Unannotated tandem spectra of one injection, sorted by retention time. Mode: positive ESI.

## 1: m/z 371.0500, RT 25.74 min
129.0296 45
146.9910 40
195.0049 78
241.1325 51
259.1385 159
294.9883 29
311.2262 24
328.9948 349
353.0953 100
354.3850 24
355.1043 999

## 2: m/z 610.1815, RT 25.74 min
149.0442 425
167.0547 110
184.0724 80
221.0835 572
225.0417 51
239.0939 248
266.9976 118
268.9787 32
281.0501 293
285.0086 999
299.0606 417
326.9641 33
339.0382 35
344.9754 147
355.0685 908
400.9831 249
415.0358 57
418.9933 161

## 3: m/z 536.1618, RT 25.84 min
147.0649 32
149.0443 570
167.0547 135
221.0835 121
223.0626 107
225.0421 40
239.0940 58
281.0501 748
299.0607 999
326.9643 50
341.0169 102
344.9750 246
355.0692 23
359.0273 154
415.0351 416
503.1024 24

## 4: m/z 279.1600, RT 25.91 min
148.9694 214
167.0956 83
175.1186 20
205.0510 999
219.1700 30
223.2278 30
233.2879 35
237.2175 37
243.2847 77
251.1680 22
261.2356 405
262.1862 25

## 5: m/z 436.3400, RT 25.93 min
100.0612 23
239.0203 74
322.9841 30
324.9000 29
373.2637 22
387.0225 197
391.2372 999
418.3152 127
419.2224 154
436.3400 22

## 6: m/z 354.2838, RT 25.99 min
103.0346 999
175.0506 721
266.9565 132
309.1394 43
336.2382 83
337.2152 350

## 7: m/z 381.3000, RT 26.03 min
179.1221 34
193.2072 53
209.1361 46
223.1670 50
269.1438 189
293.2609 47
307.2119 35
309.2556 39
317.1938 33
321.2959 82
323.1795 94
325.2816 157
335.3820 57
336.3650 72
339.1510 61
345.3656 166
363.2968 999
364.2092 105

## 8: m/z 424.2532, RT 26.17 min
93.1060 311
95.0853 457
100.1119 407
123.1154 511
128.9552 388
133.9909 386
148.1708 397
309.9238 512
310.9213 999
337.8020 346
353.8759 394
406.3088 536

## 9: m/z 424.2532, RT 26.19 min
100.0274 44
230.2178 83
294.1668 87
295.1513 55
301.0248 46
350.2007 76
352.1053 42
361.1396 89
364.2402 147
366.2249 48
378.2550 42
379.3518 404
380.1744 56
382.2820 53
388.3615 145
389.3370 53
406.3209 999
407.2821 552

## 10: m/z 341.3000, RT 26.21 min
95.1327 184
97.1185 273
109.1345 119
111.1068 156
123.1024 147
137.1437 166
165.1140 84
267.1958 489
281.2222 512
282.2173 81
283.0728 103
285.2446 999
296.2456 92
299.2318 204
305.3081 93
323.3001 628
324.2093 140
324.9820 140

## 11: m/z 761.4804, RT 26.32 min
183.9922 342
184.9904 82
203.0527 95
219.0663 999
282.0171 79
432.1395 50
504.1382 49
505.3810 52
506.2145 74
575.5198 77
576.5245 263
589.5432 84
632.3558 56
687.6639 51
688.4933 122
701.5721 55
743.6627 170
744.4890 198

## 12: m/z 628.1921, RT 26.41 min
206.9674 87
222.9991 434
269.2570 49
297.0495 67
341.3013 870
342.2731 261
355.0724 300
371.0693 999
372.0413 58
389.0061 49
415.1850 47
445.1682 412
547.5697 58
567.9738 60
593.1619 440
609.7576 111
610.5546 190
611.4114 237

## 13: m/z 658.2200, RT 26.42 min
206.9812 82
208.9246 41
222.9895 254
223.9404 99
224.9987 141
297.0280 45
355.0374 205
356.0365 160
357.0441 320
371.0657 571
372.0440 372
373.0637 999
391.0834 36
445.1051 128
446.1186 127
447.0666 490
579.0833 49
595.1118 369

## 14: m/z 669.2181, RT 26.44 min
291.3125 166
484.4395 687
534.6560 489
539.5105 165
571.5623 999
587.4414 412
593.4432 167
598.0013 263
605.3915 258
606.6570 279
608.7316 233
610.8415 192
612.3934 164
613.2435 755
633.4451 254
650.4957 234
651.5562 722
652.4440 176

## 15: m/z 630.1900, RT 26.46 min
207.1017 95
223.0468 444
224.0248 66
225.0223 273
341.2910 78
345.3103 63
355.0926 143
357.0646 232
371.1009 576
372.0960 406
373.0624 999
391.1167 77
445.1187 178
446.2152 119
447.2140 507
595.0812 782
612.1638 288
613.2487 306

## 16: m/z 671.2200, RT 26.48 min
313.2173 157
385.3300 251
471.4633 134
541.4873 197
551.6540 215
572.5336 354
573.5660 999
595.3929 211
607.6061 140
608.5209 296
611.4089 236
613.2181 371
626.0699 328
628.4727 257
635.1780 317
652.7607 388
653.6788 984
654.5573 215

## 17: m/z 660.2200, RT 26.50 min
207.0065 101
209.0123 97
223.0316 158
224.0377 149
225.0422 216
356.1601 89
357.0444 430
358.1208 160
359.0825 274
371.1696 201
372.0974 253
373.1026 999
374.0615 501
375.1016 611
447.1418 345
448.1588 206
449.1452 403
597.0175 525

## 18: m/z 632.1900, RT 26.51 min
223.0565 198
225.0880 224
227.1368 140
357.1691 213
371.1754 175
372.3013 428
373.1155 999
374.1095 517
375.1636 549
392.3934 199
447.3265 285
449.0759 326
533.4647 161
534.4922 174
597.2123 698
613.5291 169
614.6106 468
615.3285 180

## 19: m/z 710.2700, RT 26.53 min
223.0879 201
355.1991 373
370.3598 283
371.1554 288
449.4952 230
525.5312 471
577.1670 252
592.5306 184
598.8541 195
612.6296 182
621.9753 275
623.2964 548
629.3044 399
647.6182 543
651.6295 296
652.6505 308
674.2594 232
692.4204 999

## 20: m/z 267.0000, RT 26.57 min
123.0704 80
151.1231 65
155.0783 124
165.1391 51
169.0066 212
179.1108 48
181.1450 43
185.1444 52
193.1133 46
207.0456 114
209.1431 144
211.0685 368
221.2672 136
225.0675 69
231.2489 196
239.2678 71
248.2467 113
249.1794 999

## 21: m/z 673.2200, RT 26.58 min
390.3083 299
399.3357 471
400.3031 279
484.4311 290
488.3553 225
574.4549 352
575.5869 482
597.3447 200
599.6725 194
611.6384 219
612.5480 273
613.4722 245
615.8395 214
628.5449 223
637.5425 249
638.4636 735
655.4445 999
656.5969 299

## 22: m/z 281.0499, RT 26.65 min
99.1362 23
113.0854 23
123.1623 44
135.1642 30
137.0417 21
139.1815 36
151.1195 49
189.1883 21
205.7765 26
207.1273 80
221.1913 126
223.0837 137
235.1368 88
239.1669 152
245.2276 185
253.1674 39
263.1725 999
264.2673 67

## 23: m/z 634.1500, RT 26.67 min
536.6112 334
571.4289 300
615.4811 549
616.5090 524
617.4387 999

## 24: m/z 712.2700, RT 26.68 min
361.3224 111
373.2658 103
447.2439 112
527.5388 204
594.9598 123
613.6061 230
614.5596 369
625.5414 170
631.5850 114
649.5732 151
652.4771 201
653.3489 163
654.4703 242
667.4779 341
668.5327 155
682.3782 102
694.4991 999
695.5822 165

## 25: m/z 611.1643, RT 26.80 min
149.0441 504
167.0545 135
221.0830 529
222.0832 240
239.0935 248
240.0946 144
281.0500 259
282.0500 205
285.0083 999
286.0083 691
299.0601 402
300.0603 276
345.9763 132
355.0683 591
356.0688 846
400.9837 164
401.9833 280
419.9953 131

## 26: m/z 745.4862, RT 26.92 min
203.1113 54
219.0936 999
219.8060 29
448.1607 21
604.6143 24
647.5898 28
672.2877 143
726.5874 27
727.6776 143
728.4423 464

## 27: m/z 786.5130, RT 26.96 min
184.0060 326
311.2377 55
325.0622 46
399.0889 96
473.0921 44
601.5209 999
603.6217 51
645.4751 49
667.4672 49
699.5881 50
726.5383 88
727.4980 85
741.8099 61
750.4142 46
751.3009 50
768.4036 293
769.3438 75
771.2163 82

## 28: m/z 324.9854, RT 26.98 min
165.1810 36
181.1725 38
191.1342 41
193.1949 52
209.0816 38
225.1824 45
249.2057 50
264.0309 35
265.1450 131
267.1280 113
269.1001 69
279.1981 122
281.0736 83
283.3231 75
289.2859 227
306.2599 130
307.1617 999
308.2777 67

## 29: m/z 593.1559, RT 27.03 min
195.0198 276
279.0873 109
313.1520 154
355.0747 617
399.3179 179
505.1651 109
518.7019 87
533.3452 147
534.7147 126
535.3930 212
537.2762 275
548.6821 101
557.2078 111
561.4634 92
574.4432 395
575.5071 999
576.3451 159
584.8565 388

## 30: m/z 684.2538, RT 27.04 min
149.0440 273
167.0553 43
221.0833 327
225.0419 324
230.1910 22
239.0937 158
281.0498 124
285.0083 180
299.0606 163
341.0164 628
355.0684 596
359.0269 999
400.9832 110
415.0351 35
418.9913 65
429.0866 313
475.0014 70
489.0556 32

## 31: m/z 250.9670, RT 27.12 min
117.1537 136
121.0968 81
123.1016 103
125.0025 47
135.1230 109
137.1635 51
139.0957 50
153.1886 53
175.0127 437
177.1855 48
191.1395 182
193.0622 132
205.1420 79
209.1873 94
215.1089 274
222.9788 92
233.0750 999
234.1219 98

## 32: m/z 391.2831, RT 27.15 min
99.0827 54
113.0843 440
127.0340 22
141.0600 151
148.9601 999
166.9804 175
233.0078 368
247.0591 41
251.0556 55
261.0125 450
265.1683 23
275.0532 35
279.1010 962
289.0670 192
307.1618 36
373.2711 82
374.1931 26

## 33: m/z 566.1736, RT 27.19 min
222.9714 184
281.0485 237
297.0677 135
298.1655 61
298.9692 248
371.1154 114
372.0980 125
436.3460 64
461.1574 262
468.4058 148
485.3699 66
503.2950 298
506.3731 136
520.3403 188
521.1971 999
547.6033 250
548.6123 351
549.4897 161

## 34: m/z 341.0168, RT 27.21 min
137.0862 115
208.9783 203
253.0188 158
263.1970 102
267.2850 309
281.2189 760
283.1380 100
285.2787 161
295.3627 89
296.1878 163
299.1644 562
299.8482 116
305.2569 220
322.2802 349
323.2126 999
324.3105 162
325.0004 297
325.9926 259

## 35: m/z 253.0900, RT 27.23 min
99.0753 48
125.1049 32
137.0393 34
141.0428 34
153.1374 31
155.1198 39
169.0053 90
177.1606 35
179.1328 30
193.0792 155
195.0524 396
197.1404 119
207.1987 201
211.0237 625
217.2229 185
225.1983 39
235.1733 999
236.2249 31

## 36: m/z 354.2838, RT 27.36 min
103.0530 999
175.0587 744
266.9796 94
309.3150 40
336.3123 125
337.2794 349

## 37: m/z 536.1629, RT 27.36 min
100.1118 37
147.0649 41
149.0442 697
167.0547 152
221.0831 127
223.0626 85
225.0419 74
239.0939 57
281.0500 726
299.0606 999
326.9642 73
341.0164 72
344.9749 349
355.0673 23
359.0273 141
415.0348 170

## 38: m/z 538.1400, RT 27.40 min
281.0375 79
282.0193 51
283.0531 141
475.3722 40
478.5201 28
493.3333 115
504.3261 23
505.1246 288
519.5939 35
521.0779 999

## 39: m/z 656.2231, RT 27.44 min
206.9736 78
223.0174 232
281.1029 23
297.0112 56
355.0932 364
371.1006 999
389.0293 28
429.1020 29
445.0999 354
593.1359 206
599.3895 25
638.5441 35

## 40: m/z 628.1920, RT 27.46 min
206.9768 65
223.0678 137
297.2164 60
341.2687 999
342.3156 367
355.1217 103
371.1176 445
411.3293 66
445.1352 202
529.4843 107
547.4803 81
564.4766 81
565.4550 223
583.2812 130
593.3290 157
609.6752 154
610.5872 373
611.6249 97

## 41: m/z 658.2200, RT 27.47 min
207.0072 88
223.0066 246
223.9791 76
224.9841 134
355.1207 222
356.0484 195
357.0425 405
371.0347 543
372.0685 388
373.0684 999
445.2232 114
446.1313 140
447.0987 430
594.6105 75
595.2825 399
598.3674 61
640.4789 160
641.4564 110

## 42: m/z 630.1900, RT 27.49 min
271.2730 233
341.2920 261
371.2617 175
373.1631 214
377.3832 166
500.4210 195
531.3851 191
532.4342 207
549.4705 169
567.5524 365
570.4941 165
571.9588 323
585.3154 308
594.6107 175
595.4172 223
611.4393 437
612.4498 999
613.2523 607

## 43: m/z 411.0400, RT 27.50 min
104.9919 30
175.0148 69
217.0172 999
231.0775 59
312.3611 21
327.0772 71
329.2416 241
355.1992 20
369.1241 21

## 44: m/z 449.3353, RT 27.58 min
171.1434 51
285.1888 50
291.1442 93
313.3528 85
361.2673 121
386.3396 56
389.3139 242
390.2769 60
391.2902 132
393.1604 216
403.3529 61
404.3665 429
413.3697 98
417.4406 64
430.3392 71
431.3822 999
432.3979 147
433.2202 375

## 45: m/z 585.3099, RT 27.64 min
194.9474 722
295.1975 89
394.4482 92
466.7491 84
483.4579 104
497.5566 127
499.3755 84
503.3315 102
504.4531 375
511.3181 147
522.5275 375
525.3866 340
527.3268 356
540.4662 375
549.3521 156
567.3224 999
568.5296 349
576.9483 100

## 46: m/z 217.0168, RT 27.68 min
111.1259 104
129.0529 61
130.0448 120
133.0932 152
135.1140 215
147.1131 62
155.0072 549
157.1664 666
157.9953 84
159.1246 108
171.1287 57
173.0470 884
175.0818 174
176.0712 677
176.8810 102
189.1772 78
199.1513 999
200.1693 247

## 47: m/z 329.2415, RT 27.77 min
137.0585 47
174.9854 101
176.9169 85
181.0987 27
183.0513 44
195.0478 35
250.9553 476
252.1528 36
252.9447 999
255.0829 112
266.1474 27
268.2912 166
269.1793 64
283.1578 49
284.1812 104
286.9450 52
311.0695 306
312.1641 87

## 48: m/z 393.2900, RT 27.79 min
113.0329 326
114.0630 234
115.0144 89
148.9391 789
149.9460 712
150.9651 458
154.9601 200
167.0453 96
167.9828 201
169.0141 128
239.2260 72
262.1376 164
263.0821 221
279.0859 210
280.1412 838
281.1197 999
333.2972 68
375.3366 376

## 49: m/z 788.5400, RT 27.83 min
183.9465 143
603.5182 999
604.5574 27
616.4686 22
770.5052 151
788.5494 46

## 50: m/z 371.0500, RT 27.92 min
128.9821 56
147.0463 53
194.9762 116
241.1794 69
259.1299 152
268.7113 26
283.1112 21
295.0596 56
311.1381 64
325.2797 20
328.9637 431
353.2290 128
355.0519 999
355.7149 44

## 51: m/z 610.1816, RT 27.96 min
149.0443 182
167.0549 38
184.0728 25
221.0835 279
225.0420 25
239.0940 138
266.9981 36
281.0500 136
285.0085 308
299.0607 186
344.9753 45
355.0686 999
400.9834 110
415.0349 102
418.9935 71

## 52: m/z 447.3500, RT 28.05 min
85.0888 150
140.9962 522
148.9840 55
288.3441 69
289.1084 690
307.0924 322
335.1565 38
359.3055 25
373.2929 33
384.2922 46
387.3197 43
388.2940 27
402.1754 102
403.1992 36
411.2889 24
429.3746 218
431.0024 999
438.8183 30

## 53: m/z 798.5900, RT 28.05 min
97.9204 60
99.0796 69
100.1118 105
116.8848 66
184.0724 999
207.9967 118
255.9491 57
327.2856 70
337.7767 69
402.9395 76
416.7253 59
493.3359 75
632.2383 75
639.4951 86
787.8563 60

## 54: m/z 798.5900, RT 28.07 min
184.1276 95
327.2050 131
435.4413 89
514.3218 74
515.3514 68
613.6299 613
639.5448 144
657.6931 421
700.6815 91
711.3865 97
735.6453 99
738.4806 131
739.5780 167
740.5786 96
762.5741 152
763.5156 100
780.6063 999
781.6121 98

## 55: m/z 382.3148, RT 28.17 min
103.0927 999
151.1299 41
175.0233 584
178.1905 31
270.1514 26
294.2399 38
301.2030 26
308.2722 34
322.2731 79
323.2534 160
324.2296 29
325.2596 37
337.2653 381
339.1197 32
346.3208 90
347.2565 38
364.2813 382
365.2660 125

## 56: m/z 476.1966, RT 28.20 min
221.0426 89
295.1220 54
369.1128 290
413.2836 78
420.2378 30
431.4310 43
443.2328 56
458.5461 301
459.2043 999

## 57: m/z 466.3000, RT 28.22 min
113.0747 41
123.1319 51
312.2940 110
360.3585 44
368.4097 46
369.2844 49
381.4038 38
392.2090 43
403.2097 206
406.2966 121
407.3152 41
420.6923 112
421.3040 615
422.0232 51
430.4339 91
447.4332 97
448.3697 999
449.2457 501

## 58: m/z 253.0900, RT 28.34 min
97.1322 33
125.1496 35
137.0748 36
151.1812 40
155.1544 46
169.0946 29
175.0751 67
183.1431 29
189.1000 31
193.0139 157
195.0331 724
197.1172 65
207.1691 130
211.0056 649
211.9048 54
217.2163 208
225.2463 54
235.1240 999

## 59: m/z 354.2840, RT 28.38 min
103.0606 999
175.0551 821
266.9934 89
309.1967 49
318.2390 21
336.1763 102
337.1718 406

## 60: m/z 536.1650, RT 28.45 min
147.0650 42
149.0442 563
167.0547 121
221.0833 117
223.0624 101
225.0419 35
239.0940 58
281.0500 761
299.0606 999
326.9638 56
341.0168 99
344.9749 250
359.0272 170
415.0349 440

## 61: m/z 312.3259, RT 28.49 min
183.0340 254
206.8876 96
227.0348 98
237.2987 81
239.0593 72
240.1659 75
249.1581 90
252.2648 102
253.1223 78
254.2347 72
255.0602 86
267.1603 210
268.1187 80
270.2307 210
276.2504 198
284.3186 271
294.1649 999
295.2095 391

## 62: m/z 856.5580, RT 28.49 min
124.9368 129
124.9989 38
142.9475 89
184.0723 647
207.9960 40
255.7282 32
305.9787 98
312.3266 32
459.2490 30
463.2187 119
465.2335 443
485.2008 478
487.2238 34
505.2197 34
625.0193 33
679.1310 33
737.6700 28
769.4703 999

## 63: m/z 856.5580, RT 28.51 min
671.6116 307
769.4879 999
770.5210 43
838.6667 112
856.5498 103

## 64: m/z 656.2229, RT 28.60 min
206.9905 75
223.0626 217
297.1132 87
341.3103 47
355.0690 314
371.0630 999
431.2033 50
445.1693 298
575.5110 89
592.5229 60
593.2095 350
594.0267 49
597.6751 52
611.6545 68
621.4883 87
637.9730 64
638.6216 180
639.5418 92

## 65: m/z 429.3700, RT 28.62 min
208.9393 31
270.2265 23
297.2799 39
318.8894 298
341.0357 999
342.0196 254
358.9908 38
366.2961 27
384.3044 37
411.2841 50
412.3492 30

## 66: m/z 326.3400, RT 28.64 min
163.1336 88
174.9778 89
183.1850 88
197.2081 56
249.1581 44
250.9684 999
251.9621 75
266.2158 67
267.2350 83
268.2057 85
276.3322 36
281.2787 233
282.1550 49
283.2589 37
284.1975 191
291.3635 61
308.3127 539
309.2111 326

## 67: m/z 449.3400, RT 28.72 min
123.1178 46
285.0259 66
289.1853 57
290.1772 72
319.3347 54
361.2620 80
365.6669 41
386.3221 95
389.3511 158
391.1283 205
392.0742 40
393.1956 97
403.6572 85
404.3271 258
417.4185 45
431.3408 999
432.4229 141
433.1813 393

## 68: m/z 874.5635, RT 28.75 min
503.4194 40
574.5049 46
575.6473 46
603.7301 45
671.5892 49
689.7343 999
690.7498 53
729.5386 42
754.7012 86
776.3724 41
787.4691 338
789.0679 76
820.5035 40
838.5886 41
842.6555 48
856.1090 49
856.7344 333
857.6531 61

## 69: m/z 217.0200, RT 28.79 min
107.1361 48
109.0399 49
115.0445 66
121.1140 60
130.9792 42
134.9409 61
142.9373 52
147.1360 189
155.1045 360
157.0900 667
158.0407 167
172.0670 56
173.0952 589
175.0287 171
175.9715 706
189.1051 47
199.1482 999
200.0457 181

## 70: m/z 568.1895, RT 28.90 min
371.1263 367
411.2050 28
425.2469 30
463.4330 27
480.2863 47
481.3364 88
483.3405 26
487.4463 66
505.4147 197
507.6152 44
512.3146 34
519.1225 999
523.3057 340
524.0906 30
549.5665 52
550.4174 182
551.4666 124
559.5020 33

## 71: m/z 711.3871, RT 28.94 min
522.6182 100
525.5087 120
526.4927 196
587.5811 162
595.7070 96
606.4967 120
607.5651 106
612.7024 133
613.5016 779
651.0833 95
652.7511 221
653.4961 999
655.5100 132
665.4203 147
666.4788 158
678.3007 95
693.5326 664
694.3391 126

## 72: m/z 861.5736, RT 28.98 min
207.8770 91
219.1183 114
498.3351 99
524.2963 120
592.2750 999
648.3661 89
654.6289 72
676.6627 476
763.7611 84
773.6846 66
774.5339 333
775.3666 67
776.1943 117
787.5118 177
801.6073 75
825.5618 96
843.6306 405
844.6134 88

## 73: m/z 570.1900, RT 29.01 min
311.2797 35
371.1030 143
372.2756 76
373.1454 322
407.4428 22
483.3660 96
507.5141 99
508.3921 29
510.1929 24
512.4173 23
521.1581 999
522.1216 52
525.4932 75
534.4220 39
551.4636 39
552.4911 176
553.5265 122
561.5544 27

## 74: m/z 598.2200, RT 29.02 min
281.0778 20
357.1454 32
371.1134 120
372.1434 95
373.1371 333
505.1358 100
519.1801 26
520.3433 117
521.1622 999

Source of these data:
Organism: Mus musculus
Instrument: LTQ Orbitrap Velos
Study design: Mouse lungs were collected after infection with wild-type H7N9 influenza virus, mutant H7N9 viruses or mock inoculum. Lipidomics was measured at 1, 2, 4 and 7 days post infection to follow the host lipid response over time.
Material: lung
Method: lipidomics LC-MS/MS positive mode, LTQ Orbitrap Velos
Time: 4 days
Treatment: mock infection (PBS)
Project: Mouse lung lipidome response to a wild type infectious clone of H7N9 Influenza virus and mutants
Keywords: omics, lipidomics, H7N9
